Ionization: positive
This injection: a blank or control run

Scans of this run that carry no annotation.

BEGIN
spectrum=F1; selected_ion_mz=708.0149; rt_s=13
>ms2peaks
84.9117 (int. 7)
86.9108 (int. 4)
122.9248 (int. 94)
124.9234 (int. 16)
165.9669 (int. 7)
190.9124 (int. 11)
206.8864 (int. 100)
208.8844 (int. 15)
223.0226 (int. 6)
236.9054 (int. 14)
274.8733 (int. 32)
276.8718 (int. 7)
290.8478 (int. 68)
292.8451 (int. 15)
304.8935 (int. 5)
320.8675 (int. 25)
322.8639 (int. 7)
336.8441 (int. 9)
END

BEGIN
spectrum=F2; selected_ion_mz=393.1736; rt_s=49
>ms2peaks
128.0709 (int. 8)
148.0758 (int. 9)
149.0211 (int. 6)
214.1123 (int. 6)
229.0771 (int. 6)
301.1252 (int. 20)
303.1687 (int. 7)
309.1808 (int. 11)
393.1743 (int. 100)
END

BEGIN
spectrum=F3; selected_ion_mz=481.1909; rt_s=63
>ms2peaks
131.0034 (int. 5)
261.0959 (int. 8)
301.1215 (int. 12)
463.1894 (int. 7)
464.1940 (int. 7)
481.1880 (int. 100)
END

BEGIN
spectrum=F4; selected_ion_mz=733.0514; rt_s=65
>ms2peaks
115.0372 (int. 12)
131.0033 (int. 33)
149.0118 (int. 14)
377.0165 (int. 31)
602.0189 (int. 13)
622.0302 (int. 76)
623.0364 (int. 9)
644.0119 (int. 100)
645.0208 (int. 8)
END

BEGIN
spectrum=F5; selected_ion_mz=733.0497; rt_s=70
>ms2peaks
115.0372 (int. 14)
131.0011 (int. 50)
132.0070 (int. 9)
149.0132 (int. 17)
377.0190 (int. 25)
602.0242 (int. 9)
622.0294 (int. 92)
623.0344 (int. 16)
644.0096 (int. 100)
645.0120 (int. 20)
END

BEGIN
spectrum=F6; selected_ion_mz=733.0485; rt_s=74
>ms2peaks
115.0374 (int. 12)
131.0023 (int. 46)
149.0120 (int. 13)
377.0187 (int. 23)
622.0266 (int. 100)
623.0322 (int. 6)
644.0073 (int. 93)
645.0080 (int. 10)
END

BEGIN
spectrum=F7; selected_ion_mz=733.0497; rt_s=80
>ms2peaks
115.0367 (int. 17)
131.0016 (int. 41)
149.0117 (int. 15)
167.0226 (int. 5)
377.0160 (int. 21)
602.0241 (int. 8)
622.0285 (int. 79)
623.0266 (int. 7)
644.0085 (int. 100)
645.0112 (int. 13)
END

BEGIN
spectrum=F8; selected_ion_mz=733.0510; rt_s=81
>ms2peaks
115.0362 (int. 5)
131.0018 (int. 32)
149.0129 (int. 12)
377.0162 (int. 30)
385.4739 (int. 6)
386.0186 (int. 6)
602.0197 (int. 8)
622.0262 (int. 75)
623.0328 (int. 8)
644.0112 (int. 100)
645.0085 (int. 6)
END

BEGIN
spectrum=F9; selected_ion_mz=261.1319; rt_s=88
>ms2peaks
98.9771 (int. 3)
112.9909 (int. 3)
131.0027 (int. 24)
132.0051 (int. 5)
138.0375 (int. 6)
149.0104 (int. 7)
166.9786 (int. 3)
261.1310 (int. 100)
END

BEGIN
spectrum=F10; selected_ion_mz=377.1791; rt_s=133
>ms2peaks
95.0614 (int. 1)
127.0416 (int. 1)
131.0007 (int. 1)
136.0735 (int. 2)
138.0562 (int. 1)
144.0804 (int. 1)
158.0951 (int. 2)
188.0756 (int. 1)
199.0938 (int. 1)
206.0903 (int. 1)
214.0846 (int. 1)
231.1149 (int. 2)
259.1143 (int. 2)
301.1223 (int. 1)
359.1623 (int. 1)
363.1578 (int. 1)
375.1718 (int. 1)
377.1780 (int. 100)
END

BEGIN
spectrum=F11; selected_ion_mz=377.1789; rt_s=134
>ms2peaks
84.0818 (int. 1)
131.0011 (int. 1)
136.0763 (int. 1)
140.0794 (int. 1)
158.0962 (int. 2)
188.0718 (int. 1)
194.1156 (int. 1)
199.0942 (int. 1)
201.0738 (int. 1)
207.1120 (int. 1)
217.0976 (int. 1)
252.1056 (int. 1)
259.1150 (int. 1)
260.1171 (int. 1)
287.1431 (int. 1)
375.1615 (int. 1)
375.2111 (int. 1)
377.1782 (int. 100)
END

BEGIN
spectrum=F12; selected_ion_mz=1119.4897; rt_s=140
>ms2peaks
97.0284 (int. 7)
113.0592 (int. 6)
143.0704 (int. 100)
144.0729 (int. 9)
161.0812 (int. 10)
167.0707 (int. 6)
179.0918 (int. 7)
185.0811 (int. 38)
203.0918 (int. 44)
204.0952 (int. 6)
221.1018 (int. 30)
222.1047 (int. 7)
241.1283 (int. 6)
243.1230 (int. 9)
261.1342 (int. 9)
279.1438 (int. 42)
337.1877 (int. 6)
383.1558 (int. 8)
END

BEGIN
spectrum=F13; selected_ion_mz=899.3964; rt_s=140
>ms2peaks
85.0284 (int. 8)
97.0289 (int. 14)
113.0628 (int. 5)
127.0388 (int. 7)
143.0703 (int. 100)
144.0740 (int. 9)
161.0815 (int. 13)
167.0709 (int. 7)
179.0930 (int. 4)
183.0863 (int. 7)
185.0810 (int. 37)
186.0839 (int. 4)
203.0910 (int. 28)
204.0973 (int. 6)
221.1020 (int. 27)
243.1238 (int. 12)
261.1330 (int. 13)
279.1427 (int. 22)
END

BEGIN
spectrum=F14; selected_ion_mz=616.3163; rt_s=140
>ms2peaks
143.0702 (int. 18)
185.0803 (int. 13)
196.0964 (int. 9)
216.1231 (int. 18)
234.1350 (int. 13)
244.1198 (int. 16)
262.1279 (int. 100)
263.1306 (int. 14)
302.1590 (int. 8)
331.9536 (int. 7)
393.9693 (int. 14)
413.9787 (int. 8)
415.9762 (int. 8)
455.9850 (int. 11)
475.9950 (int. 16)
477.9917 (int. 30)
540.0078 (int. 67)
558.0190 (int. 27)
END

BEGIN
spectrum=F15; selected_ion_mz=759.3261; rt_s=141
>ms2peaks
97.0300 (int. 2)
113.0626 (int. 1)
127.0402 (int. 1)
140.0705 (int. 2)
143.0709 (int. 11)
161.0805 (int. 1)
185.0821 (int. 4)
203.0905 (int. 3)
279.1445 (int. 1)
301.1296 (int. 2)
302.1234 (int. 1)
388.1450 (int. 1)
463.1908 (int. 1)
481.1902 (int. 1)
641.2672 (int. 1)
643.2461 (int. 1)
741.3143 (int. 2)
759.3256 (int. 100)
END

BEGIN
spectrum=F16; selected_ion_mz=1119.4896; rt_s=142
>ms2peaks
85.0294 (int. 5)
97.0303 (int. 6)
113.0600 (int. 6)
143.0703 (int. 100)
144.0726 (int. 6)
161.0810 (int. 14)
167.0692 (int. 7)
183.0850 (int. 5)
185.0809 (int. 27)
203.0915 (int. 35)
221.1024 (int. 30)
222.1056 (int. 4)
243.1223 (int. 14)
261.1342 (int. 8)
279.1441 (int. 36)
337.1866 (int. 6)
383.1539 (int. 5)
441.2021 (int. 6)
END

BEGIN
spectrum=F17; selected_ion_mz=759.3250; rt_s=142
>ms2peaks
127.0382 (int. 2)
140.0676 (int. 4)
143.0711 (int. 7)
161.0814 (int. 2)
185.0796 (int. 4)
203.0900 (int. 2)
353.1105 (int. 1)
388.1570 (int. 2)
463.1736 (int. 1)
481.1922 (int. 1)
483.2066 (int. 1)
498.1944 (int. 1)
579.2526 (int. 1)
699.3185 (int. 2)
741.3320 (int. 2)
756.3086 (int. 2)
757.3120 (int. 2)
759.3254 (int. 100)
END

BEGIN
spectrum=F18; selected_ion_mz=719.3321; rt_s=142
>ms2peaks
97.0304 (int. 22)
113.0591 (int. 7)
127.0383 (int. 12)
139.0733 (int. 10)
143.0702 (int. 100)
144.0745 (int. 9)
145.0480 (int. 7)
155.0686 (int. 8)
161.0827 (int. 7)
167.0710 (int. 11)
185.0818 (int. 53)
203.0913 (int. 23)
243.1267 (int. 10)
244.1195 (int. 11)
262.1282 (int. 40)
379.1412 (int. 7)
716.3132 (int. 8)
717.2759 (int. 9)
END

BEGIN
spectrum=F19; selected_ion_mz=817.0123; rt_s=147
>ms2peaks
221.0195 (int. 13)
223.0155 (int. 3)
238.9848 (int. 11)
240.9807 (int. 4)
419.0031 (int. 100)
420.0063 (int. 12)
421.0006 (int. 89)
422.0023 (int. 13)
422.9982 (int. 21)
END

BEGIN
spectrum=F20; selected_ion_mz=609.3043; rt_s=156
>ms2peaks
89.0597 (int. 2)
133.0854 (int. 6)
177.1105 (int. 4)
221.1377 (int. 1)
591.3539 (int. 2)
606.2745 (int. 1)
607.2778 (int. 1)
609.3043 (int. 100)
END

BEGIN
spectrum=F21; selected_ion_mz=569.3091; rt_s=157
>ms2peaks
108.0443 (int. 1)
156.0103 (int. 13)
157.0128 (int. 1)
285.0178 (int. 8)
286.0215 (int. 1)
287.0154 (int. 2)
566.2812 (int. 1)
567.2895 (int. 1)
569.3088 (int. 100)
END

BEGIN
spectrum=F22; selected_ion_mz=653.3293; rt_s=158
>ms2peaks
87.0444 (int. 1)
89.0594 (int. 9)
131.0688 (int. 1)
133.0849 (int. 21)
134.0888 (int. 2)
156.0094 (int. 1)
175.0948 (int. 2)
177.1108 (int. 11)
178.1145 (int. 1)
221.1356 (int. 3)
265.1628 (int. 1)
309.1892 (int. 1)
591.3528 (int. 1)
635.3773 (int. 7)
636.3810 (int. 2)
637.3860 (int. 1)
650.3002 (int. 1)
653.3289 (int. 100)
END

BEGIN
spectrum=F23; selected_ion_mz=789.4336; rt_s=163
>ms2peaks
786.4062 (int. 1)
789.4335 (int. 100)
END

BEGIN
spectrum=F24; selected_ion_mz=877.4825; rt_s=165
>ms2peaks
133.0837 (int. 1)
874.4539 (int. 1)
877.4825 (int. 100)
END

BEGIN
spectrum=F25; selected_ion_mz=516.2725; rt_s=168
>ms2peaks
73.0276 (int. 1)
80.0533 (int. 1)
87.0425 (int. 1)
89.0583 (int. 8)
102.0659 (int. 3)
124.0783 (int. 2)
133.0833 (int. 10)
134.0868 (int. 1)
144.0741 (int. 1)
146.0906 (int. 1)
155.0956 (int. 1)
177.1086 (int. 3)
221.1337 (int. 1)
513.2630 (int. 3)
513.7651 (int. 2)
514.2624 (int. 1)
516.2719 (int. 100)
END

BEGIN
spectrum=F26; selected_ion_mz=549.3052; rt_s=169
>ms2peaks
87.0427 (int. 5)
89.0581 (int. 76)
131.0671 (int. 6)
133.0830 (int. 100)
134.0862 (int. 7)
144.0739 (int. 38)
166.0857 (int. 19)
177.1082 (int. 62)
188.0988 (int. 6)
221.1332 (int. 16)
349.1762 (int. 5)
393.1996 (int. 6)
437.2259 (int. 6)
481.2509 (int. 5)
525.2755 (int. 7)
546.2755 (int. 5)
547.2785 (int. 18)
547.6138 (int. 11)
END

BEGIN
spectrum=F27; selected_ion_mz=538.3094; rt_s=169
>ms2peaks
73.0273 (int. 13)
80.0530 (int. 13)
87.0426 (int. 12)
89.0583 (int. 88)
90.0616 (int. 5)
102.0656 (int. 28)
124.0782 (int. 22)
131.0672 (int. 4)
133.0830 (int. 100)
134.0865 (int. 6)
146.0906 (int. 8)
155.0959 (int. 9)
177.1083 (int. 29)
437.2256 (int. 5)
481.2530 (int. 6)
535.2748 (int. 13)
535.7770 (int. 8)
536.2708 (int. 5)
END

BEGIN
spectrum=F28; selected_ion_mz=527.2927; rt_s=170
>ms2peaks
87.0424 (int. 19)
89.0581 (int. 99)
111.0413 (int. 9)
131.0682 (int. 7)
133.0830 (int. 100)
134.0865 (int. 7)
137.0570 (int. 6)
144.0738 (int. 20)
155.0673 (int. 9)
166.0858 (int. 9)
177.1082 (int. 45)
178.1119 (int. 6)
221.1328 (int. 8)
349.1757 (int. 7)
393.1999 (int. 12)
437.2252 (int. 16)
481.2503 (int. 14)
525.2766 (int. 22)
END

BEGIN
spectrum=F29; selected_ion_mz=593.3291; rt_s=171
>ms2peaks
87.0422 (int. 6)
89.0580 (int. 69)
133.0827 (int. 100)
134.0865 (int. 7)
144.0734 (int. 44)
166.0860 (int. 26)
177.1079 (int. 62)
178.1111 (int. 6)
188.0988 (int. 11)
221.1327 (int. 17)
265.1590 (int. 5)
481.2491 (int. 6)
525.2740 (int. 6)
569.2992 (int. 7)
589.7987 (int. 7)
590.2984 (int. 10)
591.3021 (int. 19)
591.6364 (int. 14)
END

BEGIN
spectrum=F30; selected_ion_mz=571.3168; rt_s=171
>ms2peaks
87.0426 (int. 11)
89.0581 (int. 85)
111.0418 (int. 5)
131.0668 (int. 7)
133.0827 (int. 100)
134.0870 (int. 6)
144.0734 (int. 23)
155.0655 (int. 5)
166.0859 (int. 13)
177.1078 (int. 43)
221.1317 (int. 12)
349.1743 (int. 7)
393.2002 (int. 8)
437.2238 (int. 12)
481.2496 (int. 13)
525.2733 (int. 11)
568.2950 (int. 5)
569.3005 (int. 16)
END
